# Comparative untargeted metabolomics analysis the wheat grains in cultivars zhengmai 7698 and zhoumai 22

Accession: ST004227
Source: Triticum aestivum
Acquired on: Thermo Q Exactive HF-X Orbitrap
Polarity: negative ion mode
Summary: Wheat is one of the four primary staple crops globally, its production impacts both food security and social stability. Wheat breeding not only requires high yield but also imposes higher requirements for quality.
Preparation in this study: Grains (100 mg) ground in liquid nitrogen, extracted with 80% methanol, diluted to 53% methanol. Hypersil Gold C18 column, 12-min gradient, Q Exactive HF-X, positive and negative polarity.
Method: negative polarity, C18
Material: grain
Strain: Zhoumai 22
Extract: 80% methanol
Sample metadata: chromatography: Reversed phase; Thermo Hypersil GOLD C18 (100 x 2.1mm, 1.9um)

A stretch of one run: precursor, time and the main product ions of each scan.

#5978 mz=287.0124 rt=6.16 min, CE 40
92.9945=4 / 116.9947=7 / 140.9947=8 / 154.9921=8 / 170.9885=6 / 176.9962=5 / 178.9923=20 / 190.9942=9 / 192.9891=5 / 198.9991=9 / 206.9895=16 / 207.0084=5 / 216.9889=29 / 218.9865=15 / 220.9839=8 / 226.9926=35 / 238.9924=9 / 247.0005=34 / 266.9904=100 / 267.0175=7

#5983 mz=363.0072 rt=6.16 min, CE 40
158.9777=30 / 178.9945=19 / 190.9926=27 / 214.1856=47 / 214.9926=22 / 226.9961=22 / 228.9890=25 / 235.0007=17 / 238.9970=25 / 246.9997=20 / 252.9937=16 / 256.9833=33 / 259.0043=19 / 262.9927=23 / 266.9913=17 / 274.9990=23 / 283.0024=26 / 300.9950=16 / 302.9924=100 / 314.9930=16 / 322.9923=87 / 342.9948=74

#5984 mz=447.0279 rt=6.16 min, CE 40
146.9605=43 / 174.9555=100 / 214.1616=15 / 214.2012=17 / 214.9930=18 / 234.9990=20 / 242.9438=45 / 242.9900=9 / 250.9956=7 / 252.9929=10 / 262.9928=21 / 283.0004=31 / 298.9966=7 / 303.0117=22 / 323.0176=18 / 331.2543=13 / 340.9909=9 / 343.0208=12 / 346.9967=7 / 386.9997=13 / 407.0040=14 / 427.0059=21

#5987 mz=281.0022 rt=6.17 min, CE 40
96.9590=11 / 116.9947=17 / 128.9955=13 / 144.9893=10 / 154.9917=7 / 164.9956=8 / 166.9918=12 / 173.0034=6 / 190.9928=14 / 192.9916=6 / 194.9871=12 / 200.9960=9 / 204.9891=16 / 212.9991=9 / 216.9916=7 / 220.9855=7 / 221.0054=13 / 232.9867=18 / 240.9885=100 / 252.9883=8 / 260.9989=53 / 281.0059=81

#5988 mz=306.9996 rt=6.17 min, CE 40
92.9948=6 / 96.9589=9 / 102.9557=21 / 116.9960=7 / 134.0363=8 / 154.9918=6 / 175.0389=9 / 178.9945=10 / 190.9923=16 / 215.7683=8 / 216.9891=29 / 218.9868=21 / 226.9921=23 / 238.9930=20 / 240.9891=15 / 242.9892=6 / 247.0017=29 / 259.0010=7 / 266.9909=100 / 267.0179=7 / 278.9905=9 / 286.9988=45

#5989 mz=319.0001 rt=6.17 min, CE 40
92.9945=10 / 116.9946=21 / 154.9937=10 / 166.9939=13 / 170.9884=10 / 182.9889=10 / 190.9942=18 / 202.9924=18 / 204.9891=18 / 214.9927=17 / 216.1662=11 / 218.9867=15 / 228.9884=11 / 230.9900=15 / 232.9834=22 / 238.9927=27 / 250.9923=22 / 259.0022=23 / 278.9908=100 / 290.9857=21 / 298.9922=74 / 319.0001=82

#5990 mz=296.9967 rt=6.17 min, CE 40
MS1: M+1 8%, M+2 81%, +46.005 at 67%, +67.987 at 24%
68.9952=10 / 112.9845=14 / 116.9948=7 / 132.9896=13 / 140.9946=12 / 161.0033=6 / 178.9917=8 / 188.9966=10 / 190.9918=16 / 209.0024=12 / 215.8507=9 / 216.9896=8 / 226.9939=8 / 228.9884=51 / 237.0000=10 / 240.9928=5 / 248.9988=19 / 256.9880=72 / 257.0131=6 / 268.9888=7 / 276.9947=61 / 296.9950=100

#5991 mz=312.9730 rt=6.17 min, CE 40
92.9945=14 / 116.9960=12 / 118.9915=17 / 140.9945=14 / 146.9864=13 / 178.9922=38 / 188.9961=11 / 195.1408=11 / 206.9867=19 / 216.9889=31 / 224.9967=15 / 226.9963=12 / 228.9870=14 / 233.0045=16 / 242.9850=16 / 244.9873=34 / 252.9884=100 / 264.9931=28 / 268.9829=71 / 272.9991=94 / 292.9898=68 / 293.0062=46

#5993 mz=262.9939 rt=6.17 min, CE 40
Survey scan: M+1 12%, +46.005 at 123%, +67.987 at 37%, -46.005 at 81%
92.9948=5 / 116.9945=5 / 128.9947=13 / 156.9899=11 / 166.9919=18 / 176.9962=7 / 178.9919=11 / 183.0079=4 / 186.9995=5 / 194.9873=36 / 195.0074=6 / 202.9923=43 / 203.0115=5 / 214.9926=20 / 216.0506=7 / 222.9827=13 / 223.0016=54 / 234.9991=5 / 242.9899=100 / 243.0114=23 / 262.9969=68

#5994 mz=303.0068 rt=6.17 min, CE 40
92.9945=16 / 116.9946=12 / 154.9919=11 / 166.9941=26 / 178.9943=17 / 194.9893=17 / 198.9987=13 / 202.9927=11 / 214.9921=41 / 216.9888=100 / 219.0079=11 / 223.0017=19 / 234.9996=27 / 235.0944=29 / 236.9959=10 / 242.9910=26 / 243.0149=11 / 254.9899=35 / 262.9980=44 / 282.9861=90 / 283.0148=25 / 301.0012=10

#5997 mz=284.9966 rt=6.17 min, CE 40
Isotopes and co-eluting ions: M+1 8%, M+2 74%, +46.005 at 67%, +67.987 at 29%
92.9945=7 / 116.9945=9 / 120.9896=11 / 128.9949=9 / 146.9865=10 / 166.9924=6 / 176.9955=10 / 178.9919=47 / 194.9870=9 / 197.0019=12 / 198.9991=7 / 204.9927=7 / 214.2720=14 / 214.9928=9 / 216.9889=77 / 224.9966=17 / 236.9959=8 / 244.9872=74 / 245.0107=10 / 256.9828=13 / 264.9885=100 / 284.9999=85

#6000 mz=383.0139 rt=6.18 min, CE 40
178.9948=24 / 190.9924=46 / 210.9985=38 / 214.9947=23 / 215.0457=73 / 218.9863=36 / 228.9895=42 / 231.0057=28 / 238.9931=71 / 247.0027=23 / 256.9838=45 / 259.0004=66 / 266.9910=26 / 274.9984=37 / 279.0137=43 / 283.0009=27 / 302.9923=97 / 314.9929=37 / 322.9914=77 / 339.0937=24 / 342.9984=74 / 362.9975=100

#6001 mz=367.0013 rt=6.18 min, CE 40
116.9959=16 / 178.9937=15 / 190.9926=19 / 202.9927=25 / 214.9952=16 / 216.9882=17 / 222.9993=33 / 238.9916=23 / 240.9887=51 / 243.0082=17 / 250.9972=13 / 259.0001=19 / 263.0148=19 / 266.9921=22 / 278.9909=35 / 286.9992=26 / 306.9876=57 / 318.9877=14 / 326.9950=66 / 347.0005=64 / 352.0641=14 / 367.0015=100

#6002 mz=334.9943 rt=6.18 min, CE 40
92.9954=11 / 116.9950=15 / 140.9962=11 / 178.9942=29 / 190.9927=23 / 210.9988=23 / 213.8889=52 / 216.9891=23 / 218.9897=19 / 226.9921=34 / 228.9884=62 / 231.0084=18 / 244.9876=15 / 247.0010=24 / 248.9976=13 / 253.0510=13 / 254.9911=13 / 266.9907=67 / 274.9982=41 / 286.9991=11 / 294.9865=74 / 314.9938=100

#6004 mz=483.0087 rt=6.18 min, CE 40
112.9856=18 / 211.1361=25 / 214.1806=100 / 238.9955=20 / 252.9929=20 / 253.0505=47 / 259.0026=27 / 275.0371=35 / 279.0092=27 / 279.1215=31 / 290.9856=44 / 299.0155=30 / 300.9876=28 / 318.9860=34 / 319.0201=19 / 338.9928=32 / 339.0315=14 / 358.9980=24 / 379.0049=21 / 443.0085=14 / 462.9991=17 / 483.0152=39

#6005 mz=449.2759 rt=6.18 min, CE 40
92.9955=26 / 190.9943=21 / 228.9921=33 / 240.9888=37 / 252.9935=25 / 256.9873=29 / 261.0002=21 / 262.9959=22 / 264.9930=74 / 284.9965=38 / 300.9926=45 / 302.9924=26 / 305.0010=37 / 325.0076=27 / 329.2333=100 / 348.9987=28 / 359.2862=29 / 368.9898=27 / 389.0000=32 / 409.0012=38 / 428.9954=49 / 449.2813=40

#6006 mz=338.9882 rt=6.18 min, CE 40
59.0126=17 / 92.9947=17 / 116.9946=18 / 170.9891=12 / 202.9926=24 / 204.9915=13 / 214.9960=14 / 221.1178=28 / 222.9996=12 / 228.9883=13 / 230.9907=17 / 232.9829=13 / 238.9922=18 / 250.9929=31 / 254.9902=22 / 259.0036=19 / 265.0512=12 / 278.9915=100 / 290.9914=32 / 298.9986=68 / 319.0012=50 / 324.0649=12

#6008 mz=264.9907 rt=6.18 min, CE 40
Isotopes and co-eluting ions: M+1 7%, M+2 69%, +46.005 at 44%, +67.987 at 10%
68.9945=4 / 96.9589=8 / 112.9844=6 / 116.9947=5 / 128.9948=7 / 130.9914=3 / 166.9921=3 / 176.9960=9 / 178.9919=32 / 185.0038=3 / 194.9873=7 / 197.0021=7 / 204.9931=6 / 205.0106=3 / 214.9977=9 / 216.9888=57 / 223.1333=3 / 224.9960=11 / 225.0173=3 / 244.9874=51 / 264.9942=100

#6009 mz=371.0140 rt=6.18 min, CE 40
92.9956=26 / 116.9950=29 / 155.0138=26 / 178.9923=50 / 199.0012=24 / 206.9899=26 / 214.9926=35 / 215.7909=70 / 216.9918=49 / 226.9922=38 / 240.9929=25 / 242.9903=25 / 246.9985=39 / 262.9979=46 / 264.9888=45 / 266.9907=57 / 283.0055=36 / 290.9929=100 / 302.9920=74 / 310.9930=64 / 330.9948=72 / 351.0009=91

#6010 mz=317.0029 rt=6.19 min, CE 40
112.9844=100 / 116.9944=4 / 152.9956=4 / 180.9725=11 / 190.9921=5 / 228.9884=11 / 256.9817=15 / 266.9856=6 / 268.9814=5 / 276.9884=14 / 296.9893=12

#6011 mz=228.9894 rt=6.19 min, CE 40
68.9949=2 / 92.9945=20 / 108.9892=4 / 116.9945=4 / 130.9930=3 / 140.9947=21 / 142.9917=8 / 152.9969=3 / 159.0073=3 / 161.0011=25 / 168.9900=9 / 178.9920=11 / 180.9912=7 / 181.0097=19 / 188.9963=46 / 200.9983=3 / 208.9848=8 / 209.0029=42 / 228.9911=100

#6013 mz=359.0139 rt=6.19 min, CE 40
92.9944=18 / 186.9986=13 / 202.9944=18 / 204.9887=14 / 214.9864=24 / 215.0137=13 / 223.0003=13 / 230.9860=18 / 240.9879=16 / 250.9926=34 / 252.9880=20 / 254.9852=100 / 259.0044=14 / 268.9887=12 / 271.0024=21 / 274.9917=27 / 278.9916=33 / 290.9906=58 / 298.9924=34 / 300.9916=12 / 318.9875=54 / 338.9946=52

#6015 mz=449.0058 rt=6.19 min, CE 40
92.9954=18 / 128.9963=16 / 190.9936=16 / 228.9921=22 / 240.9916=17 / 248.9993=21 / 252.9910=18 / 256.9867=18 / 260.9971=16 / 264.9878=51 / 276.9935=17 / 284.9959=35 / 300.9995=33 / 302.9892=20 / 305.0054=32 / 329.2332=71 / 345.0179=17 / 368.9957=29 / 389.0005=28 / 408.9995=24 / 428.9937=39 / 449.0116=100

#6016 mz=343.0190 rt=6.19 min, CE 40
68.9946=18 / 112.9844=22 / 171.1036=12 / 201.1130=15 / 214.9920=30 / 216.9887=28 / 226.9929=15 / 228.9888=19 / 235.0000=28 / 238.9916=12 / 242.9862=20 / 252.9881=15 / 254.9897=13 / 256.9826=21 / 262.9930=37 / 266.9856=14 / 274.9994=17 / 275.0328=100 / 283.0047=42 / 302.9921=99 / 322.9904=73 / 343.0208=76

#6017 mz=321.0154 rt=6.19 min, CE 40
92.9946=24 / 116.9946=26 / 151.0752=18 / 164.9948=17 / 166.9918=20 / 170.9866=16 / 185.0009=16 / 204.9912=26 / 212.9959=26 / 214.9934=23 / 216.9887=61 / 232.9859=23 / 233.0069=25 / 236.9946=34 / 240.9884=98 / 252.9880=89 / 254.9849=43 / 260.9980=62 / 272.9965=37 / 280.9880=55 / 281.0102=53 / 300.9963=100

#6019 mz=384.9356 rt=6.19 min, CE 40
112.9845=100 / 180.9726=15 / 240.9925=12 / 248.9602=15 / 260.9951=5 / 276.9943=7 / 278.9846=9 / 281.0034=7 / 296.9959=5 / 304.9902=5 / 324.9972=12 / 344.9926=10 / 364.9985=10

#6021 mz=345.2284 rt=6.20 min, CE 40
171.1044=2 / 190.9922=4 / 218.9861=3 / 221.0022=3 / 228.9925=6 / 237.0002=3 / 238.9967=2 / 240.9926=3 / 245.0064=2 / 247.2072=7 / 256.9881=8 / 264.9938=18 / 265.2175=4 / 276.9946=6 / 278.9908=4 / 284.9988=14 / 291.1971=4 / 304.9956=13 / 309.2077=11 / 325.0006=16 / 327.2179=15 / 345.2282=100

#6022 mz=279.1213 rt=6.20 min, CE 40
68.9945=7 / 92.9946=10 / 96.9589=16 / 116.9946=12 / 130.9915=14 / 140.9945=6 / 142.9916=10 / 180.9889=17 / 182.9885=5 / 190.9922=36 / 192.9889=34 / 202.9927=8 / 210.9993=19 / 211.1335=100 / 218.9867=37 / 228.9887=9 / 230.9882=9 / 231.0095=13 / 238.9934=62 / 250.9931=6 / 259.0020=50 / 279.1231=48

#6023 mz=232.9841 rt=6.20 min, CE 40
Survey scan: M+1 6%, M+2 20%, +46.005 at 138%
68.9951=2 / 92.9955=2 / 116.9946=46 / 136.9331=3 / 144.9895=4 / 149.0030=2 / 152.9966=4 / 164.9270=4 / 164.9956=12 / 165.1278=11 / 166.9919=33 / 172.9865=3 / 173.0034=7 / 182.9889=3 / 185.0018=11 / 192.9928=9 / 193.0103=9 / 204.9890=34 / 205.0080=5 / 212.9990=16 / 213.0173=9 / 232.9868=100

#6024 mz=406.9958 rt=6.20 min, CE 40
68.9951=31 / 92.9955=31 / 142.9928=19 / 170.9893=34 / 190.9944=21 / 214.9941=22 / 216.2356=87 / 216.9904=20 / 238.9943=20 / 250.9964=26 / 252.9932=32 / 280.9862=22 / 286.9980=27 / 290.9914=34 / 298.9964=23 / 300.9887=24 / 318.9876=39 / 326.9939=63 / 338.9917=25 / 346.9888=79 / 366.9937=84 / 387.0041=100
